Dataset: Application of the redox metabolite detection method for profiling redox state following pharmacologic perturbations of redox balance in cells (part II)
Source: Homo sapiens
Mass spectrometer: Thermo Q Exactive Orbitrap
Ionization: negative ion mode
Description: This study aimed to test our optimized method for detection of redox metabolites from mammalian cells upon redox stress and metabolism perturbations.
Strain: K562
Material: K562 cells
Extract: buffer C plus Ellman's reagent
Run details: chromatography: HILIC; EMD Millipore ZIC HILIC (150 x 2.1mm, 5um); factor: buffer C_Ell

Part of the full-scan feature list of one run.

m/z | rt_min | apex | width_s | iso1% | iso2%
110.025 | 10.04 | 1.1e5 | 121 | - | -
542.107 | 10.04 | 9.1e4 | 10 | - | -
308.099 | 10.04 | 8.2e4 | 8 | - | -
158.127 | 10.04 | 7.6e4 | 41 | - | -
103.999 | 10.04 | 7.5e4 | 35 | - | -
290.968 | 10.04 | 7.0e4 | 12 | - | -
319.031 | 10.04 | 6.7e4 | 9 | - | -
320.063 | 10.04 | 6.6e4 | 15 | - | -
545.078 | 10.04 | 6.6e4 | 7 | - | -
570.075 | 10.06 | 6.3e4 | 9 | - | -
386.064 | 10.08 | 3.1e5 | 24 | - | -
101.061 | 10.08 | 2.2e5 | 462 | - | -
449.071 | 10.08 | 1.7e5 | 9 | 19 | -
122.025 | 10.08 | 1.5e5 | 17 | - | -
192.991 | 10.08 | 1.3e5 | 11 | - | -
93.035 | 10.08 | 1.2e5 | 65 | - | -
731.161 | 10.08 | 1.1e5 | 6 | - | -
241.218 | 10.08 | 6.7e4 | 23 | - | -
417.022 | 10.08 | 6.1e4 | 6 | - | -
393.095 | 10.10 | 5.2e5 | 12 | 9 | -
632.103 | 10.11 | 1.1e6 | 7 | 14 | 4
112.052 | 10.11 | 1.1e6 | 9 | - | -
88.040 | 10.11 | 1.0e6 | 34 | - | -
120.981 | 10.11 | 6.4e5 | 13 | - | -
130.062 | 10.11 | 5.6e5 | 11 | - | -
289.995 | 10.11 | 5.3e5 | 9 | 7 | -
274.105 | 10.11 | 3.1e5 | 11 | 18 | -
259.023 | 10.11 | 3.1e5 | 11 | - | -
843.143 | 10.11 | 3.0e5 | 9 | - | -
604.132 | 10.11 | 2.8e5 | 11 | 15 | 63
313.045 | 10.11 | 2.8e5 | 12 | - | -
759.133 | 10.11 | 2.6e5 | 9 | - | -
429.059 | 10.11 | 2.4e5 | 12 | 15 | -
211.026 | 10.11 | 2.1e5 | 13 | - | -
232.946 | 10.11 | 2.1e5 | 15 | - | -
637.061 | 10.11 | 1.9e5 | 11 | 14 | -
815.171 | 10.11 | 1.9e5 | 9 | - | -
176.936 | 10.11 | 1.7e5 | 11 | - | -
166.015 | 10.11 | 1.7e5 | 15 | - | -
102.970 | 10.11 | 1.4e5 | 11 | - | -
313.129 | 10.11 | 1.4e5 | 11 | - | -
274.042 | 10.11 | 1.3e5 | 16 | - | -
534.065 | 10.11 | 1.2e5 | 10 | - | -
377.035 | 10.11 | 1.2e5 | 10 | - | -
501.031 | 10.11 | 1.2e5 | 7 | - | -
499.062 | 10.11 | 1.1e5 | 10 | - | -
235.171 | 10.11 | 1.1e5 | 64 | - | -
247.976 | 10.11 | 1.1e5 | 11 | - | -
415.077 | 10.11 | 1.0e5 | 11 | - | -
231.998 | 10.11 | 1.0e5 | 10 | - | -
159.030 | 10.11 | 7.9e4 | 21 | - | -
265.986 | 10.11 | 6.7e4 | 12 | - | -
626.116 | 10.11 | 6.7e4 | 11 | - | -
524.164 | 10.11 | 6.2e4 | 9 | - | -
232.011 | 10.13 | 7.2e5 | 14 | - | -
654.085 | 10.13 | 1.8e5 | 9 | 23 | -
403.054 | 10.13 | 7.3e4 | 7 | - | -
298.070 | 10.15 | 4.6e5 | 10 | 13 | -
171.139 | 10.15 | 2.6e5 | 193 | - | -
443.048 | 10.15 | 2.4e5 | 12 | 13 | -
817.115 | 10.15 | 1.7e5 | 15 | - | -
755.081 | 10.15 | 1.5e5 | 15 | - | -
484.075 | 10.15 | 1.3e5 | 7 | - | -
261.038 | 10.15 | 1.0e5 | 10 | - | -
494.047 | 10.15 | 1.0e5 | 12 | - | -
223.029 | 10.15 | 9.2e4 | 24 | - | -
203.068 | 10.15 | 8.4e4 | 15 | - | -
322.045 | 10.15 | 7.0e4 | 12 | - | -
311.977 | 10.15 | 6.4e4 | 5 | - | -
345.023 | 10.19 | 8.6e5 | 11 | 13 | 5
613.143 | 10.19 | 7.1e5 | 13 | 26 | 5
143.108 | 10.19 | 6.3e5 | 123 | - | -
380.027 | 10.19 | 3.1e5 | 9 | 21 | -
80.965 | 10.19 | 2.4e5 | 28 | - | -
186.953 | 10.19 | 1.9e5 | 22 | - | -
164.057 | 10.19 | 1.1e5 | 22 | - | -
277.928 | 10.19 | 8.7e4 | 15 | - | -
111.020 | 10.19 | 7.9e4 | 17 | - | -
591.064 | 10.19 | 7.7e4 | 6 | - | -
110.991 | 10.19 | 7.4e4 | 35 | - | -
515.056 | 10.19 | 7.0e4 | 12 | - | -
243.099 | 10.21 | 1.3e5 | 11 | - | -
248.957 | 10.21 | 9.1e4 | 8 | - | -
606.010 | 10.21 | 7.2e4 | 12 | - | -
338.989 | 10.22 | 6.6e5 | 7 | 7 | 3
377.014 | 10.22 | 3.3e5 | 10 | 8 | -
839.099 | 10.22 | 1.7e5 | 13 | - | -
202.072 | 10.22 | 1.2e5 | 17 | - | -
447.942 | 10.22 | 1.2e5 | 9 | - | -
465.066 | 10.22 | 1.2e5 | 12 | - | -
341.110 | 10.22 | 9.2e4 | 27 | - | -
493.028 | 10.22 | 8.2e4 | 9 | - | -
789.145 | 10.22 | 8.0e4 | 15 | - | -
173.082 | 10.22 | 6.1e4 | 13 | - | -
379.029 | 10.24 | 8.8e5 | 10 | - | -
402.009 | 10.24 | 6.5e4 | 9 | - | -
258.039 | 10.26 | 4.9e5 | 11 | 6 | -
260.024 | 10.26 | 4.6e5 | 13 | 10 | -
628.059 | 10.26 | 3.4e5 | 13 | 22 | 9
112.988 | 10.26 | 2.7e5 | 9 | - | -
197.996 | 10.26 | 1.0e5 | 26 | - | -
95.980 | 10.26 | 8.7e4 | 50 | - | -
673.056 | 10.26 | 7.4e4 | 11 | - | -
74.994 | 10.26 | 6.8e4 | 24 | - | -
185.082 | 10.26 | 6.2e4 | 20 | - | -
866.130 | 10.29 | 1.0e5 | 17 | - | -
335.017 | 10.29 | 7.9e4 | 20 | - | -
256.236 | 10.29 | 6.8e4 | 20 | - | -
212.002 | 10.29 | 6.5e4 | 24 | - | -
175.017 | 10.29 | 6.4e4 | 13 | - | -
171.041 | 10.29 | 6.1e4 | 15 | - | -
76.970 | 10.33 | 1.6e5 | 63 | - | -
525.038 | 10.33 | 1.1e5 | 16 | - | -
263.097 | 10.33 | 9.9e4 | 23 | 25 | -
92.022 | 10.33 | 7.0e4 | 37 | - | -
399.011 | 10.33 | 6.4e4 | 5 | - | -
166.044 | 10.33 | 6.3e4 | 30 | - | -
139.004 | 10.33 | 6.0e4 | 17 | - | -
443.014 | 10.35 | 7.2e4 | 13 | - | -
432.559 | 10.35 | 6.3e4 | 16 | - | -
99.009 | 10.37 | 1.1e6 | 11 | - | -
419.069 | 10.37 | 5.9e5 | 17 | - | -
130.023 | 10.37 | 4.7e5 | 30 | - | -
253.050 | 10.37 | 4.0e5 | 12 | 11 | -
295.886 | 10.37 | 2.4e5 | 27 | 10 | 81
384.051 | 10.37 | 2.1e5 | 16 | 16 | -
402.062 | 10.37 | 2.1e5 | 16 | 25 | -
382.551 | 10.37 | 2.0e5 | 12 | - | -
425.004 | 10.37 | 1.8e5 | 18 | - | -
191.029 | 10.37 | 1.1e5 | 13 | - | -
380.048 | 10.37 | 9.4e4 | 13 | - | -
112.012 | 10.37 | 8.8e4 | 24 | - | -
229.083 | 10.37 | 7.8e4 | 14 | - | -
254.698 | 10.37 | 7.0e4 | 8 | - | -
154.015 | 10.37 | 6.6e4 | 9 | - | -
155.000 | 10.40 | 9.7e4 | 13 | - | -
118.005 | 10.40 | 8.5e4 | 47 | - | -
251.018 | 10.40 | 8.1e4 | 10 | - | -
233.078 | 10.40 | 7.6e4 | 21 | - | -
421.040 | 10.44 | 5.6e5 | 12 | 18 | 40
239.017 | 10.44 | 4.4e5 | 11 | 7 | 8
166.054 | 10.44 | 3.8e5 | 54 | - | -
152.981 | 10.44 | 3.4e5 | 17 | - | -
347.041 | 10.44 | 2.7e5 | 12 | 12 | -
112.988 | 10.44 | 2.6e5 | 24 | - | -
237.125 | 10.44 | 2.6e5 | 55 | - | -
130.999 | 10.44 | 1.4e5 | 22 | - | -
191.011 | 10.44 | 1.1e5 | 17 | - | -
213.002 | 10.44 | 1.1e5 | 15 | - | -
295.071 | 10.44 | 1.1e5 | 9 | - | -
420.072 | 10.44 | 9.6e4 | 15 | - | -
105.038 | 10.44 | 9.4e4 | 13 | - | -
166.996 | 10.44 | 8.7e4 | 11 | - | -
187.098 | 10.44 | 6.7e4 | 28 | - | -
374.087 | 10.44 | 6.7e4 | 9 | - | -
511.964 | 10.44 | 6.2e4 | 13 | 31 | -
405.030 | 10.46 | 2.1e5 | 12 | - | -
343.029 | 10.46 | 1.4e5 | 12 | 13 | -
281.028 | 10.46 | 1.2e5 | 12 | 15 | -
361.039 | 10.46 | 9.9e4 | 12 | 24 | -
439.050 | 10.47 | 2.2e5 | 13 | 21 | 49
231.028 | 10.47 | 2.0e5 | 12 | - | -
228.997 | 10.47 | 1.6e5 | 9 | - | -
504.010 | 10.47 | 1.5e5 | 11 | 19 | -
399.043 | 10.47 | 8.8e4 | 8 | - | -
421.025 | 10.47 | 8.7e4 | 10 | - | -
131.024 | 10.47 | 6.6e4 | 22 | - | -
409.044 | 10.51 | 7.8e5 | 6 | 14 | -
425.039 | 10.51 | 6.4e5 | 4 | 16 | -
407.028 | 10.51 | 6.0e5 | 6 | 11 | -
427.055 | 10.51 | 4.6e5 | 4 | - | -
140.012 | 10.51 | 2.9e5 | 15 | - | -
437.035 | 10.51 | 2.6e5 | 8 | 10 | -
408.048 | 10.51 | 2.3e5 | 4 | - | -
424.042 | 10.51 | 1.8e5 | 4 | - | -
310.979 | 10.51 | 1.8e5 | 4 | 30 | -
248.979 | 10.51 | 1.4e5 | 4 | - | -
426.058 | 10.51 | 1.2e5 | 5 | - | -
408.956 | 10.51 | 1.1e5 | 4 | - | -
230.968 | 10.51 | 9.6e4 | 4 | - | -
390.037 | 10.51 | 9.6e4 | 7 | - | -
440.999 | 10.51 | 9.2e4 | 10 | - | -
326.974 | 10.51 | 8.2e4 | 4 | - | -
129.056 | 10.51 | 8.0e4 | 35 | - | -
266.088 | 10.51 | 6.3e4 | 10 | - | -
348.972 | 10.51 | 6.1e4 | 8 | - | -
391.033 | 10.53 | 4.4e5 | 7 | 12 | -
423.023 | 10.53 | 1.8e5 | 5 | - | -
406.032 | 10.53 | 1.4e5 | 6 | - | -
459.032 | 10.53 | 1.1e5 | 7 | - | -
239.035 | 10.55 | 2.6e5 | 10 | - | -
303.049 | 10.55 | 2.0e5 | 9 | 12 | -
308.006 | 10.55 | 1.8e5 | 12 | - | -
446.948 | 10.55 | 1.5e5 | 8 | - | -
453.994 | 10.55 | 1.4e5 | 7 | - | -
424.966 | 10.55 | 1.4e5 | 7 | - | -
489.994 | 10.55 | 1.0e5 | 23 | - | -
520.965 | 10.55 | 8.8e4 | 6 | - | -
201.052 | 10.55 | 8.1e4 | 11 | - | -
544.926 | 10.55 | 6.6e4 | 7 | - | -
307.008 | 10.58 | 5.8e5 | 12 | - | -
475.990 | 10.58 | 2.6e5 | 13 | - | -
526.824 | 10.58 | 2.4e5 | 18 | - | -
402.996 | 10.58 | 2.2e5 | 11 | - | -
405.983 | 10.58 | 1.8e5 | 9 | - | -
409.960 | 10.58 | 1.8e5 | 9 | - | -
448.912 | 10.58 | 1.4e5 | 8 | - | -
435.033 | 10.58 | 1.3e5 | 11 | - | -
103.004 | 10.58 | 1.2e5 | 15 | - | -
260.089 | 10.58 | 1.1e5 | 20 | - | -
316.870 | 10.58 | 9.8e4 | 10 | - | -
330.880 | 10.58 | 9.0e4 | 19 | - | -
420.022 | 10.58 | 8.8e4 | 8 | - | -
245.007 | 10.58 | 8.6e4 | 9 | - | -
578.961 | 10.58 | 7.2e4 | 11 | 10 | -
610.803 | 10.60 | 4.8e5 | 14 | 8 | -
534.805 | 10.60 | 2.5e5 | 16 | - | -
241.012 | 10.60 | 8.2e4 | 11 | - | -
343.949 | 10.62 | 6.9e5 | 11 | 11 | 5
178.940 | 10.62 | 5.0e5 | 22 | - | -
198.918 | 10.62 | 3.3e5 | 24 | - | -
194.938 | 10.62 | 3.3e5 | 13 | - | -
412.871 | 10.62 | 2.9e5 | 16 | - | -
194.954 | 10.62 | 2.6e5 | 9 | - | -
118.952 | 10.62 | 2.4e5 | 15 | - | -
176.944 | 10.62 | 2.3e5 | 13 | - | -
176.928 | 10.62 | 2.2e5 | 9 | - | -
152.927 | 10.62 | 1.9e5 | 39 | - | -
586.856 | 10.62 | 1.9e5 | 10 | - | -
624.804 | 10.62 | 1.7e5 | 17 | - | -
308.058 | 10.62 | 1.6e5 | 22 | - | -
322.045 | 10.62 | 1.4e5 | 10 | - | -
428.847 | 10.62 | 1.2e5 | 19 | - | -
88.988 | 10.62 | 1.1e5 | 50 | - | -
219.063 | 10.62 | 1.1e5 | 15 | - | -
136.950 | 10.62 | 1.0e5 | 13 | - | -
296.895 | 10.62 | 1.0e5 | 16 | - | -
684.835 | 10.62 | 1.0e5 | 9 | - | -
632.785 | 10.62 | 9.0e4 | 15 | - | -
137.987 | 10.62 | 8.1e4 | 11 | - | -
152.035 | 10.62 | 7.3e4 | 24 | - | -
390.901 | 10.64 | 1.0e6 | 16 | - | -
510.861 | 10.64 | 3.5e5 | 15 | - | -
196.951 | 10.66 | 9.3e5 | 19 | - | -
98.974 | 10.66 | 6.2e5 | 17 | - | -
96.966 | 10.66 | 4.2e5 | 9 | - | -
488.878 | 10.66 | 3.6e5 | 13 | - | -
294.928 | 10.66 | 2.4e5 | 16 | - | -
436.829 | 10.66 | 1.8e5 | 16 | - | -
304.992 | 10.66 | 1.7e5 | 28 | - | -
246.073 | 10.66 | 1.5e5 | 17 | - | -
573.968 | 10.66 | 1.4e5 | 12 | - | -
132.946 | 10.66 | 1.2e5 | 11 | - | -
378.013 | 10.66 | 1.2e5 | 12 | - | -
478.923 | 10.66 | 1.1e5 | 15 | - | -
473.081 | 10.66 | 1.1e5 | 12 | 12 | -
97.974 | 10.66 | 1.0e5 | 15 | - | -
496.864 | 10.66 | 7.9e4 | 17 | - | -
280.036 | 10.68 | 2.0e5 | 17 | - | -
480.983 | 10.69 | 1.0e6 | 19 | 12 | 4
161.046 | 10.69 | 6.0e5 | 6 | - | -
174.947 | 10.69 | 5.0e5 | 15 | - | -
96.973 | 10.69 | 4.7e5 | 17 | - | -
260.026 | 10.69 | 2.9e5 | 21 | - | -
608.837 | 10.69 | 1.5e5 | 15 | - | -
476.959 | 10.69 | 1.2e5 | 16 | - | -
276.980 | 10.69 | 1.1e5 | 9 | - | -
96.944 | 10.69 | 1.1e5 | 13 | - | -
496.933 | 10.69 | 1.1e5 | 15 | - | -
502.952 | 10.69 | 9.3e4 | 12 | - | -
129.056 | 10.69 | 9.3e4 | 11 | - | -
428.858 | 10.69 | 8.3e4 | 9 | - | -
414.887 | 10.69 | 8.1e4 | 17 | - | -
136.963 | 10.69 | 7.6e4 | 15 | - | -
380.946 | 10.69 | 7.1e4 | 11 | - | -
302.968 | 10.69 | 6.5e4 | 6 | - | -
550.995 | 10.69 | 6.1e4 | 9 | - | -
221.055 | 10.69 | 6.1e4 | 11 | - | -
319.038 | 10.71 | 6.1e5 | 12 | 8 | 7
398.887 | 10.73 | 2.3e5 | 17 | - | -
176.928 | 10.73 | 2.1e5 | 11 | - | -
195.951 | 10.73 | 2.0e5 | 19 | - | -
358.003 | 10.73 | 1.7e5 | 17 | - | -
96.975 | 10.73 | 1.5e5 | 15 | - | -
316.910 | 10.73 | 1.1e5 | 18 | - | -
454.977 | 10.73 | 1.0e5 | 18 | - | -
552.957 | 10.73 | 9.1e4 | 6 | - | -
374.958 | 10.73 | 8.8e4 | 6 | - | -
646.786 | 10.73 | 8.6e4 | 6 | - | -
253.050 | 10.73 | 6.7e4 | 13 | - | -
274.025 | 10.76 | 4.2e5 | 6 | - | -
230.991 | 10.76 | 3.3e5 | 11 | - | -
349.023 | 10.76 | 3.1e5 | 12 | - | -
194.937 | 10.76 | 2.9e5 | 13 | - | -
434.865 | 10.76 | 2.8e5 | 21 | - | -
72.993 | 10.76 | 2.7e5 | 15 | - | -
238.012 | 10.76 | 2.2e5 | 11 | - | -
127.004 | 10.76 | 2.2e5 | 65 | - | -
319.012 | 10.76 | 2.1e5 | 11 | - | -
179.046 | 10.76 | 2.1e5 | 15 | - | -
333.028 | 10.76 | 2.0e5 | 9 | 4 | -
171.103 | 10.76 | 1.8e5 | 163 | - | -
630.822 | 10.76 | 1.7e5 | 19 | - | -
154.999 | 10.76 | 1.5e5 | 45 | - | -
323.063 | 10.76 | 1.4e5 | 7 | - | -
574.937 | 10.76 | 1.3e5 | 9 | - | -
122.991 | 10.76 | 1.2e5 | 54 | - | -
336.888 | 10.76 | 1.2e5 | 12 | - | -
348.026 | 10.76 | 1.2e5 | 4 | - | -
335.990 | 10.76 | 1.2e5 | 10 | - | -
238.977 | 10.76 | 1.1e5 | 8 | - | -
472.934 | 10.76 | 9.0e4 | 6 | - | -
189.004 | 10.76 | 8.5e4 | 11 | - | -
220.147 | 10.76 | 7.7e4 | 4 | - | -
427.054 | 10.76 | 7.2e4 | 9 | - | -
409.959 | 10.76 | 7.1e4 | 6 | - | -
350.042 | 10.76 | 7.0e4 | 6 | - | -
395.131 | 10.76 | 6.9e4 | 13 | - | -
309.102 | 10.76 | 6.9e4 | 18 | - | -
532.843 | 10.78 | 3.5e5 | 19 | - | -
71.014 | 10.80 | 6.9e5 | 15 | - | -
177.004 | 10.80 | 5.9e5 | 19 | - | -
133.010 | 10.80 | 5.5e5 | 9 | - | -
133.020 | 10.80 | 5.3e5 | 13 | - | -
334.880 | 10.80 | 5.0e5 | 21 | - | -
179.050 | 10.80 | 4.0e5 | 11 | - | -
141.020 | 10.80 | 3.4e5 | 15 | - | -
285.997 | 10.80 | 2.6e5 | 14 | - | -
174.017 | 10.80 | 2.5e5 | 19 | - | -
387.118 | 10.80 | 2.2e5 | 10 | - | -
133.008 | 10.80 | 2.1e5 | 13 | - | -
226.013 | 10.80 | 1.8e5 | 4 | - | -
119.017 | 10.80 | 1.8e5 | 9 | - | -
338.989 | 10.80 | 1.7e5 | 18 | - | -
403.557 | 10.80 | 1.7e5 | 5 | 31 | -
215.033 | 10.80 | 1.5e5 | 9 | - | -
254.698 | 10.80 | 1.4e5 | 6 | - | -
252.973 | 10.80 | 1.4e5 | 6 | - | -
261.027 | 10.80 | 1.3e5 | 6 | - | -
364.945 | 10.80 | 1.3e5 | 9 | - | -
212.003 | 10.80 | 1.2e5 | 15 | - | -
370.980 | 10.80 | 1.1e5 | 11 | - | -
288.918 | 10.80 | 1.1e5 | 6 | - | -
143.035 | 10.80 | 1.1e5 | 22 | - | -
395.028 | 10.80 | 9.8e4 | 6 | - | -
275.014 | 10.80 | 9.3e4 | 11 | - | -
401.016 | 10.80 | 9.0e4 | 15 | - | -
137.987 | 10.80 | 8.5e4 | 54 | - | -
397.891 | 10.80 | 8.3e4 | 11 | - | -
429.021 | 10.80 | 8.1e4 | 13 | - | -
178.992 | 10.80 | 8.0e4 | 17 | - | -
330.871 | 10.80 | 8.0e4 | 6 | - | -
396.993 | 10.80 | 6.8e4 | 6 | - | -
421.006 | 10.80 | 6.7e4 | 6 | - | -
269.249 | 10.80 | 6.1e4 | 4 | - | -
299.015 | 10.82 | 5.9e5 | 10 | 10 | -
254.914 | 10.84 | 5.7e5 | 11 | - | -
125.025 | 10.84 | 5.6e5 | 13 | - | -
359.120 | 10.84 | 4.4e5 | 8 | 20 | -
201.038 | 10.84 | 3.1e5 | 13 | - | -
325.185 | 10.84 | 2.8e5 | 18 | 28 | -
159.030 | 10.84 | 2.4e5 | 15 | - | -
421.227 | 10.84 | 2.0e5 | 30 | 33 | -
361.018 | 10.84 | 2.0e5 | 11 | - | -
193.036 | 10.84 | 2.0e5 | 24 | - | -
177.041 | 10.84 | 2.0e5 | 13 | - | -
409.146 | 10.84 | 1.9e5 | 16 | 30 | -
377.014 | 10.84 | 1.6e5 | 17 | - | -
321.064 | 10.84 | 1.4e5 | 9 | - | -
345.024 | 10.84 | 1.4e5 | 5 | - | -
423.162 | 10.84 | 1.4e5 | 20 | 13 | -
339.201 | 10.84 | 1.4e5 | 17 | 35 | -
342.523 | 10.84 | 1.3e5 | 6 | - | -
290.982 | 10.84 | 1.2e5 | 9 | - | -
133.055 | 10.84 | 1.1e5 | 13 | - | -
358.127 | 10.84 | 1.1e5 | 11 | - | -
379.029 | 10.84 | 1.0e5 | 11 | - | -
118.999 | 10.84 | 9.2e4 | 15 | - | -
274.981 | 10.84 | 8.9e4 | 12 | - | -
398.957 | 10.84 | 8.5e4 | 10 | - | -
210.034 | 10.84 | 8.3e4 | 13 | - | -
745.903 | 10.84 | 8.2e4 | 11 | - | -
225.062 | 10.84 | 8.1e4 | 6 | - | -
236.041 | 10.84 | 8.0e4 | 9 | - | -
275.041 | 10.84 | 7.8e4 | 9 | - | -
250.145 | 10.84 | 7.7e4 | 6 | - | -
239.078 | 10.84 | 7.5e4 | 13 | - | -
321.047 | 10.84 | 6.4e4 | 11 | - | -
494.976 | 10.84 | 6.2e4 | 13 | - | -
445.054 | 10.86 | 7.9e5 | 11 | 16 | 5
397.081 | 10.86 | 2.1e5 | 7 | - | -
273.002 | 10.87 | 5.6e5 | 12 | 15 | -
311.169 | 10.87 | 3.4e5 | 19 | 14 | -
96.960 | 10.87 | 3.2e5 | 19 | - | -
236.903 | 10.87 | 2.6e5 | 9 | - | -
395.065 | 10.87 | 2.3e5 | 11 | - | -
492.942 | 10.87 | 2.0e5 | 25 | 21 | -
708.025 | 10.87 | 1.9e5 | 11 | 42 | -
235.014 | 10.87 | 1.6e5 | 12 | - | -
365.054 | 10.87 | 1.5e5 | 7 | - | -
